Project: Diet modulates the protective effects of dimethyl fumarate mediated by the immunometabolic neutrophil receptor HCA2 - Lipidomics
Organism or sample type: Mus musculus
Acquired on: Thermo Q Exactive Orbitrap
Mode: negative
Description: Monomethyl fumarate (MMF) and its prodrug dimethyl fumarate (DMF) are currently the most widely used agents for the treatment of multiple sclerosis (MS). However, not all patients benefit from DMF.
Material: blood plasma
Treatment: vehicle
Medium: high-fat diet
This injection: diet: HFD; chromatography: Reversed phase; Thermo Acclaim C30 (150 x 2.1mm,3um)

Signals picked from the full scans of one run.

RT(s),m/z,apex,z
397,793.5040,3.2e5,1
397,638.4414,1.4e5,1
397,578.4199,1.1e5,1
397,805.4890,6.4e4,-
397,973.5106,4.1e4,-
398,761.5465,4.4e5,1
398,474.3625,1.6e5,1
398,905.5208,1.6e5,1
398,872.5471,1.5e5,1
398,829.5344,8.1e4,1
398,965.5086,6.2e4,1
398,861.4910,6.2e4,-
398,867.5194,5.3e4,-
400,701.5250,1.2e5,1
402,618.4784,6.0e5,1
402,846.5307,9.5e4,1
402,520.3777,6.4e4,1
402,897.5222,5.3e4,-
402,686.4662,4.1e4,1
402,813.5199,3.6e4,-
403,1305.7554,2.1e5,1
403,1444.7979,1.6e5,1
403,1259.7477,7.6e4,1
403,550.4248,6.4e4,-
403,1373.7425,6.1e4,1
403,610.4460,5.8e4,1
403,1173.7621,4.2e4,-
403,1441.7267,3.8e4,1
403,548.4092,3.7e4,-
405,529.4268,2.5e5,1
405,901.5465,1.3e5,1
405,922.5626,5.5e4,1
405,773.5177,5.0e4,1
407,551.4090,1.0e5,1
407,665.4281,5.1e4,-
407,1321.6940,4.7e4,-
409,830.4991,4.5e5,1
409,852.4808,8.7e4,1
409,920.4690,6.8e4,1
409,988.4556,6.4e4,-
409,1056.4445,4.1e4,-
410,769.5037,2.1e5,1
410,846.5874,5.7e4,-
410,1183.6910,4.7e4,-
410,837.4914,3.6e4,1
412,522.3930,1.1e5,1
412,1458.8118,9.9e4,1
412,884.5296,9.3e4,-
412,868.5180,4.5e4,-
412,621.4382,4.3e4,-
412,646.8576,3.8e4,-
414,923.4980,3.7e5,1
414,991.4853,2.9e5,1
414,1059.4719,2.4e5,1
414,816.5409,2.2e5,-
414,1195.4483,1.4e5,-
414,1127.4590,1.3e5,1
414,815.6290,1.3e5,1
414,1532.8318,1.2e5,1
414,446.3765,1.1e5,-
414,847.5932,9.1e4,1
414,1263.4331,7.4e4,-
414,981.4557,5.4e4,-
414,709.5064,5.1e4,-
414,732.4618,5.1e4,-
414,1005.5006,5.0e4,-
414,845.5249,4.9e4,-
414,818.5491,4.4e4,-
414,1144.4423,3.5e4,-
414,818.4979,3.5e4,-
414,1008.4724,3.4e4,-
416,787.5228,6.5e5,1
416,855.5092,4.5e5,1
416,843.5191,2.0e5,-
416,1289.7598,1.2e5,-
416,604.4618,1.2e5,-
416,686.5220,9.7e4,-
416,958.5067,8.0e4,-
416,1026.4924,6.9e4,-
416,1094.4794,6.4e4,-
416,937.5135,6.1e4,-
416,732.5270,5.8e4,-
416,1141.4760,5.4e4,-
416,845.4812,5.3e4,-
416,913.4704,5.0e4,-
416,1117.4303,4.5e4,-
419,1472.8290,4.0e5,1
419,1516.8369,2.9e5,1
419,832.5385,2.8e5,1
419,890.5166,1.2e5,1
419,762.5078,1.1e5,-
421,806.4970,2.7e5,1
421,652.4562,2.4e5,-
421,1321.7141,1.5e5,-
421,1320.7177,8.5e4,-
421,341.9991,4.5e4,-
423,1189.7559,6.1e5,1
423,1254.7660,5.3e5,1
423,1371.2812,4.3e5,-
423,1574.7392,4.0e5,1
423,1227.7463,3.5e5,1
423,722.4978,3.4e5,1
423,1034.5358,2.4e5,1
423,984.5195,2.1e5,1
423,1237.7749,2.0e5,1
423,1102.5230,1.8e5,1
423,1485.9530,1.7e5,-
423,917.5367,1.6e5,-
423,1355.6768,1.5e5,1
423,1473.2632,1.5e5,-
423,1052.5068,1.5e5,1
423,1643.7310,1.4e5,-
423,1282.8067,1.2e5,-
423,592.4348,1.2e5,-
423,1412.7895,1.2e5,1
423,993.4908,1.2e5,-
423,1170.5091,1.1e5,-
423,662.4763,9.7e4,-
423,870.5862,8.6e4,1
423,962.6081,8.2e4,-
423,300.0046,6.8e4,-
423,756.5193,6.3e4,-
425,966.5478,4.4e5,1
425,689.5231,3.5e5,1
425,925.5062,2.8e5,1
425,838.5393,1.8e5,-
425,789.5276,1.8e5,1
425,1452.7813,1.2e5,-
425,1120.4955,9.8e4,1
425,1061.4782,8.4e4,-
425,877.8584,8.0e4,-
425,505.4261,7.2e4,-
425,532.4450,5.5e4,-
425,1365.9759,4.1e4,-
427,819.5179,2.7e5,-
427,883.5303,2.4e5,-
427,1446.1014,2.2e5,1
427,2072.3300,2.1e5,-
427,1354.7813,1.9e5,1
427,789.5759,1.6e5,1
427,735.5216,1.4e5,1
427,759.5673,1.3e5,-
427,963.5276,9.3e4,-
427,686.4770,8.5e4,-
427,873.5493,8.1e4,-
427,753.5154,6.4e4,-
427,797.5162,5.6e4,-
427,821.5226,5.3e4,-
427,787.5594,4.5e4,-
430,1017.5003,5.6e5,1
430,1085.4873,3.8e5,1
430,916.5340,3.1e5,-
430,1514.0885,2.5e5,1
430,1153.4748,2.3e5,1
430,918.5460,1.9e5,-
430,842.5550,1.8e5,1
430,1650.0633,1.7e5,1
430,1582.0740,1.6e5,1
430,1221.4616,1.3e5,1
430,803.5085,1.1e5,-
430,1007.4708,1.1e5,-
430,939.4849,1.1e5,1
430,871.4968,1.0e5,1
430,925.5516,1.0e5,-
430,1718.0518,1.0e5,-
430,762.5402,9.6e4,-
430,895.5420,9.3e4,-
430,1525.0930,8.1e4,-
430,1031.5166,8.0e4,-
430,1167.4906,7.0e4,-
430,1099.5022,6.8e4,-
430,993.5383,6.6e4,-
430,559.4651,6.2e4,-
430,1188.4824,6.2e4,-
430,966.5001,5.8e4,-
430,898.5198,5.6e4,-
430,986.5309,5.5e4,-
433,1167.7012,6.8e5,1
433,1474.8281,5.9e5,-
433,844.5132,2.3e5,1
433,579.4394,2.1e5,1
433,794.5008,1.3e5,1
433,1235.6871,1.2e5,1
433,1543.8141,1.1e5,1
433,1303.6748,9.2e4,1
433,839.5326,9.1e4,1
433,1289.4487,8.7e4,-
433,1499.0817,6.4e4,-
433,715.4145,5.5e4,-
435,1151.7065,4.7e5,1
435,866.5169,4.0e5,1
435,748.5137,2.5e5,1
435,1081.7005,1.7e5,1
435,1476.8330,1.5e5,1
435,1127.7067,1.4e5,-
435,316.9475,4.4e4,-
438,738.5082,4.9e5,1
438,934.5057,2.9e5,1
438,1002.4928,2.3e5,1
438,1138.4677,1.3e5,1
438,670.5267,1.1e5,-
438,1287.7436,1.1e5,1
438,1206.4543,9.8e4,-
438,1274.4441,6.0e4,-
440,1396.7955,2.1e5,1
440,831.5028,1.2e5,-
440,846.5339,6.8e4,-
443,818.5559,5.1e5,1
443,1282.4828,1.9e5,1
443,810.5070,1.8e5,-
443,1068.4940,1.5e5,1
443,1000.5070,1.4e5,1
443,760.4923,1.2e5,1
443,1350.4713,1.2e5,-
443,1136.4827,8.8e4,1
443,986.5745,8.5e4,-
443,2063.0242,7.8e4,-
443,1024.5517,7.2e4,-
443,959.5356,6.7e4,-
443,1696.0766,6.7e4,-
443,1027.5227,6.7e4,-
443,974.5347,6.2e4,1
443,1204.4670,6.2e4,-
443,1272.4549,5.6e4,-
443,367.3578,5.0e4,-
443,1418.4579,5.0e4,-
443,1224.4467,4.7e4,-
443,1368.4463,4.6e4,-
445,1146.5096,5.5e5,1
445,1028.5068,5.2e5,1
445,1214.4972,3.4e5,1
445,1096.4936,3.1e5,1
445,1654.1058,2.7e5,1
445,1704.1227,2.7e5,1
445,1722.0940,2.6e5,1
445,1460.8255,2.2e5,-
445,888.5769,2.0e5,-
445,864.5319,2.0e5,1
445,1791.0873,1.9e5,-
445,868.5716,1.7e5,1
445,778.5141,1.7e5,-
445,1926.0501,1.7e5,1
445,918.5877,1.7e5,1
445,1422.8101,1.6e5,1
445,838.5586,1.5e5,1
445,720.4436,1.5e5,1
445,1772.1075,1.5e5,-
445,1858.0651,1.3e5,1
445,932.5205,1.3e5,1
445,1092.5377,1.1e5,-
445,821.5793,1.0e5,-
445,788.4310,1.0e5,-
445,956.5648,9.7e4,-
445,891.5497,9.5e4,-
445,1088.4750,9.4e4,-
445,1233.4726,9.1e4,-
445,1020.4860,8.9e4,-
445,886.5440,8.4e4,-
445,1160.5250,8.3e4,-
445,1156.4627,7.8e4,-
445,1054.5626,7.0e4,-
445,1191.5356,6.2e4,-
445,1110.5110,6.0e4,-
445,1662.0638,5.8e4,-
445,992.3939,5.7e4,-
445,1019.4854,5.7e4,-
445,1090.4797,5.5e4,-
445,1576.1117,5.3e4,-
445,1643.1007,4.9e4,-
445,847.6549,4.8e4,-
445,833.5142,3.6e4,-
449,842.5163,6.8e5,1
449,771.5659,5.7e5,1
449,910.5040,4.0e5,1
449,870.5855,2.5e5,1
449,978.4911,2.5e5,1
449,1604.0896,2.4e5,1
449,1164.4813,2.2e5,1
449,1672.0794,2.2e5,1
449,1740.0656,2.1e5,1
449,1218.7430,1.9e5,-
449,1808.0518,1.7e5,1
449,1555.0786,1.3e5,-
449,711.5440,1.3e5,-
449,1877.0405,1.2e5,-
449,1758.0397,1.1e5,-
449,1944.0226,1.1e5,1
449,1622.0625,1.0e5,-
449,1182.4549,9.3e4,-
449,786.5305,8.9e4,-
449,1300.4567,8.8e4,1
449,770.5006,7.6e4,-
449,378.1532,5.4e4,-
449,1259.5217,4.9e4,-
449,1155.4616,4.1e4,-
452,820.5135,4.8e5,1
452,1540.8122,4.3e5,-
452,901.5446,2.7e5,1
452,1046.4782,2.0e5,-
452,1542.8201,1.8e5,-
452,1114.4660,1.5e5,-
452,1042.5239,6.0e4,1
452,906.5470,5.3e4,-
454,916.5329,1.9e5,-
454,581.4547,1.6e5,1
454,1827.0356,7.8e4,1
456,1004.5064,6.0e5,1
456,1624.0772,3.8e5,1
456,1072.4935,3.7e5,1
456,705.5548,2.9e5,-
456,1580.0880,2.6e5,1
456,1140.4824,2.1e5,1
456,1784.0562,1.6e5,1
456,1834.0683,1.1e5,1
456,833.5634,9.8e4,-
459,836.5449,6.1e5,1
459,1630.1034,3.2e5,1
459,1489.0942,3.1e5,1
459,1692.0672,3.1e5,1
459,844.5705,2.8e5,1
459,907.5346,2.4e5,-
459,795.5187,2.1e5,-
459,1716.0736,2.0e5,1
459,1698.0951,2.0e5,1
459,1760.0573,1.8e5,1
459,1766.0811,1.7e5,-
459,924.5757,1.5e5,-
459,1681.1245,1.3e5,-
459,800.4826,1.2e5,-
461,736.4916,7.8e5,1
461,894.5863,7.3e5,1
461,1539.1098,6.2e5,1
461,1860.0804,5.4e5,1
461,2480.6410,5.0e5,1
461,1810.0656,5.0e5,1
461,1122.5091,4.7e5,1
461,1556.0876,4.7e5,1
461,361.1630,4.1e5,1
461,2413.6640,3.8e5,-
461,867.5498,3.5e5,-
461,1878.0505,2.9e5,1
461,2684.5811,2.8e5,-
461,2617.6121,2.7e5,1
461,1928.0661,2.6e5,-
461,2547.6070,2.5e5,1
461,932.5629,2.4e5,-
461,2498.6107,2.2e5,-
461,1648.0823,2.1e5,1
461,2430.6249,2.1e5,1
461,405.1891,2.0e5,-
461,2362.6344,1.8e5,1
461,935.5361,1.8e5,-
461,807.5017,1.4e5,-
461,1066.4787,1.3e5,-
461,2733.5983,1.3e5,-
461,1003.5227,1.2e5,-
461,2565.5969,1.2e5,1
461,1597.0767,1.2e5,-
461,745.5029,1.1e5,-
461,1666.0601,1.0e5,-
461,946.4741,8.2e4,-
465,796.5140,7.5e5,1
465,840.5313,5.0e5,1
465,850.4925,4.0e5,-
465,2529.6470,3.4e5,1
465,2598.6382,3.3e5,-
465,814.5620,2.8e5,-
465,2666.6234,2.7e5,-
465,1996.0472,2.0e5,-
465,996.4906,2.0e5,-
465,1190.4962,2.0e5,1
465,976.5047,1.8e5,-
465,1064.4787,1.5e5,-
465,2634.5859,1.3e5,-
465,1000.5503,1.2e5,-
465,2657.5742,1.0e5,-
469,1800.0525,5.5e5,-
469,862.5614,2.6e5,-
469,2470.6311,2.0e5,-
469,822.5904,1.4e5,-
469,1946.0395,1.1e5,1
472,1614.0638,7.3e5,-
472,703.5396,6.9e5,1
472,771.5191,4.1e5,1
472,2521.5980,2.7e5,1
472,1808.0170,2.6e5,-
472,2499.6160,1.9e5,-
472,1836.0805,1.7e5,1
472,2580.5890,1.3e5,1
472,2718.5804,1.2e5,-
472,2473.6144,1.1e5,-
472,983.4615,1.1e5,-
472,2616.5811,1.0e5,-
475,1582.1042,7.9e5,1
475,1775.0510,6.4e5,1
475,1700.1113,5.1e5,1
475,2420.6256,5.0e5,1
475,2488.6149,3.9e5,1
475,1650.0927,3.4e5,1
475,782.5349,3.3e5,-
